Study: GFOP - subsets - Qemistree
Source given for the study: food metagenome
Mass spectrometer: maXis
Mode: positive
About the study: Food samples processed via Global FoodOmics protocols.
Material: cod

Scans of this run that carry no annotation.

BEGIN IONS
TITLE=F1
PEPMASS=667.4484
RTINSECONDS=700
409.2634 6
452.2882 5
649.4177 6
651.4318 6
651.7687 7
652.1070 4
664.4966 9
665.5249 4
667.4469 100
END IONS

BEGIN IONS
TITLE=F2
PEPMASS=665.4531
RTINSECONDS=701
380.2417 62
417.2495 53
452.7865 43
475.2924 45
481.3092 46
621.4165 60
649.4230 52
651.4144 41
651.7656 100
663.4627 56
END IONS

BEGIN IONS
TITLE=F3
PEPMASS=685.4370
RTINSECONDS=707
683.4323 1
685.4361 100
END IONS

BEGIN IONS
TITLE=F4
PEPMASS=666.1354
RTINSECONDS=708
438.2855 11
439.2093 25
495.2661 100
496.2682 45
551.3275 54
552.3344 45
607.3895 52
608.3981 19
663.4443 21
664.4670 10
END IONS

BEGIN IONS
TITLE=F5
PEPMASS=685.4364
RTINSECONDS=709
553.3352 1
685.4366 100
END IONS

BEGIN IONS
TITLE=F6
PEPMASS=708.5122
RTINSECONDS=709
439.2063 8
495.2666 55
496.2700 20
551.3312 77
552.3345 31
607.3925 100
608.3954 47
663.4546 96
664.4584 44
708.5104 12
END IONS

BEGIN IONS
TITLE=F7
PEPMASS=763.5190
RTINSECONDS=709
101.0711 100
102.0738 7
184.0718 6
623.5052 35
624.5050 13
END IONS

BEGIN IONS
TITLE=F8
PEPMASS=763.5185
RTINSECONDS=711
101.0711 100
102.0744 6
184.0740 9
623.5041 33
624.5061 11
END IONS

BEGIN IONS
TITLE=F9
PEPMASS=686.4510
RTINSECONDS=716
135.0029 5
417.2439 3
475.2949 3
510.3336 4
511.3283 3
591.3710 3
670.7797 5
671.4513 4
684.4445 3
686.4501 100
END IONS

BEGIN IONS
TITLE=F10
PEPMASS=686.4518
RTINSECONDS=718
87.0447 5
417.2446 4
452.7875 6
475.2854 5
481.2958 4
533.3268 4
568.3698 5
597.3856 4
683.4422 4
686.4485 100
END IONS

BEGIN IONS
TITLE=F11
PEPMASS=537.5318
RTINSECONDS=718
135.0027 4
281.2963 14
282.2794 100
283.2847 23
299.3061 28
300.3076 5
537.5341 5
END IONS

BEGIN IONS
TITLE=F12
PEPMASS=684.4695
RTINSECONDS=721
135.0062 39
157.1239 43
467.8022 41
615.4930 100
616.5054 43
671.1198 51
END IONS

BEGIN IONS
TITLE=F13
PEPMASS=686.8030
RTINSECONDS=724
117.0946 4
380.2447 3
563.3791 3
683.4060 4
684.4351 3
686.7993 100
END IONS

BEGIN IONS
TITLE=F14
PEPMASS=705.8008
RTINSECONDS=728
423.2618 6
687.1168 5
690.1445 11
690.7881 6
705.7972 100
END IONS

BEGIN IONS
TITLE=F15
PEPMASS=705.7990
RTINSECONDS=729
475.2803 5
568.3644 6
641.5066 5
649.4098 3
690.1270 6
705.7997 100
END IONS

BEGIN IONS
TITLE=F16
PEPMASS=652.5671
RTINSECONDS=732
135.0008 4
337.1068 16
338.1114 4
652.5641 100
END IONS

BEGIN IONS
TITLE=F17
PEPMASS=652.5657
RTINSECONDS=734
337.1048 20
652.5657 100
END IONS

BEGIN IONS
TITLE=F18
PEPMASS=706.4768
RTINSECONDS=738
132.9859 5
135.0036 6
706.4818 100
END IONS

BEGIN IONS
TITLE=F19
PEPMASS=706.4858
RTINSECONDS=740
135.0035 5
176.0692 4
409.2676 4
607.3865 4
690.1252 6
690.4579 4
706.4812 100
END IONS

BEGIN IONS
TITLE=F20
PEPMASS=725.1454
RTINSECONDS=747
423.2603 6
452.3003 8
568.3707 6
685.4418 7
707.4482 5
709.4777 15
725.1499 100
END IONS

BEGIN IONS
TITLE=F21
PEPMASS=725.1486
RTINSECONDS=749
134.9988 5
394.2473 5
417.2434 5
423.2587 7
533.3271 6
685.4346 12
686.4367 5
709.8167 5
710.1418 8
725.1468 100
END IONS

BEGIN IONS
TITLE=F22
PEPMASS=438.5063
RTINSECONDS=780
132.9845 6
135.0005 18
438.5030 100
END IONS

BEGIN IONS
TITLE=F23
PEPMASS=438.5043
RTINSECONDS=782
135.0040 13
368.9838 5
438.5054 100
END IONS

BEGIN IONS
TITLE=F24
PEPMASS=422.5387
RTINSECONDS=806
131.0009 100
149.0133 37
307.4917 22
376.5175 23
END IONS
